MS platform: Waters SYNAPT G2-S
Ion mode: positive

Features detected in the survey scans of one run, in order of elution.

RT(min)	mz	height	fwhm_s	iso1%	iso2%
3.96	215.070	1.0e3	20	-	-
3.96	335.147	7.1e2	60	-	-
3.96	321.131	5.3e2	33	-	-
3.96	252.127	5.1e2	60	-	-
4.04	233.014	1.0e3	20	-	-
4.04	285.075	8.7e2	93	-	-
4.04	309.082	6.7e2	57	-	-
4.04	181.934	6.5e2	65	-	-
4.09	303.121	2.3e3	28	-	-
4.09	189.091	1.9e3	20	-	-
4.09	318.227	1.7e3	21	-	-
4.09	281.070	1.2e3	16	-	-
4.09	523.252	8.1e2	37	-	-
4.09	287.088	7.6e2	57	-	-
4.09	221.155	4.6e2	57	-	-
4.17	397.147	2.7e3	17	-	-
4.17	140.069	2.1e3	203	-	-
4.17	303.136	1.6e3	35	-	-
4.17	221.116	1.2e3	45	-	-
4.17	465.134	7.6e2	28	-	-
4.23	413.141	2.7e3	17	-	-
4.23	143.086	1.6e3	28	-	-
4.23	227.126	1.4e3	28	-	-
4.23	128.063	1.1e3	25	-	-
4.23	141.071	8.8e2	25	-	-
4.23	217.033	7.7e2	40	-	-
4.23	185.133	6.4e2	32	-	-
4.23	165.071	5.4e2	48	-	-
4.23	196.913	3.7e2	40	-	-
4.31	123.081	2.6e3	20	-	-
4.31	163.112	2.4e3	24	-	-
4.31	201.128	2.1e3	32	-	-
4.31	202.068	2.0e3	20	-	-
4.31	205.122	1.9e3	17	-	-
4.31	145.103	1.9e3	40	-	-
4.31	159.117	1.8e3	20	-	-
4.31	171.081	1.6e3	28	-	-
4.31	177.129	1.4e3	33	-	-
4.31	235.098	1.3e3	24	-	-
4.31	115.055	1.2e3	20	-	-
4.31	157.101	1.0e3	28	-	-
4.31	203.143	9.0e2	45	-	-
4.31	263.127	8.4e2	32	-	-
4.31	281.136	6.6e2	56	-	-
4.31	154.967	5.9e2	48	-	-
4.31	196.976	5.2e2	53	-	-
4.31	215.107	4.3e2	60	-	-
4.37	221.078	2.8e3	17	-	-
4.37	195.138	2.3e3	12	-	-
4.37	191.107	2.1e3	25	-	-
4.37	435.127	1.4e3	32	-	-
4.37	433.154	6.2e2	40	-	-
4.37	233.080	5.6e2	24	-	-
4.43	203.071	1.6e3	25	-	-
4.43	136.932	1.3e3	178	-	-
4.43	117.935	1.1e3	146	-	-
4.51	172.976	2.6e3	32	-	-
4.51	211.133	2.1e3	13	-	-
4.51	175.112	1.8e3	33	-	-
4.51	356.243	1.6e3	20	-	-
4.51	453.104	1.3e3	33	-	-
4.51	301.162	1.1e3	28	-	-
4.51	307.152	6.1e2	28	-	-
4.51	189.129	6.1e2	37	-	-
4.51	251.096	4.9e2	25	-	-
4.51	427.194	4.0e2	28	-	-
4.51	151.112	3.6e2	25	-	-
4.51	275.092	3.1e2	48	-	-
4.51	411.236	2.7e2	53	-	-
4.57	379.100	2.7e3	12	-	-
4.57	163.076	1.6e3	20	-	-
4.57	387.161	1.5e3	40	-	-
4.57	148.113	9.2e2	105	-	-
4.57	266.060	8.7e2	32	-	-
4.57	367.139	3.5e2	25	-	-
4.57	138.056	3.0e2	25	-	-
4.57	282.221	2.6e2	25	-	-
4.65	235.133	2.8e3	21	-	-
4.65	291.120	2.3e3	28	-	-
4.65	297.167	1.6e3	28	-	-
4.65	114.971	8.4e2	96	-	-
4.65	142.967	7.5e2	150	-	-
4.70	293.148	1.9e3	12	-	-
4.70	273.109	1.8e3	20	-	-
4.70	405.116	1.4e3	20	-	-
4.70	126.972	1.4e3	239	-	-
4.70	130.967	1.1e3	186	-	-
4.70	223.093	9.3e2	23	-	-
4.70	239.064	9.1e2	20	-	-
4.70	187.127	5.8e2	23	-	-
4.70	269.909	4.5e2	25	-	-
4.70	313.105	3.4e2	28	-	-
4.78	457.203	2.1e3	28	-	-
4.78	419.133	1.3e3	20	-	-
4.78	165.091	1.2e3	36	-	-
4.78	223.170	8.5e2	20	-	-
4.78	209.928	6.4e2	81	-	-
4.78	152.987	4.0e2	53	-	-
4.78	222.959	3.4e2	61	-	-
4.84	307.115	2.1e3	25	-	-
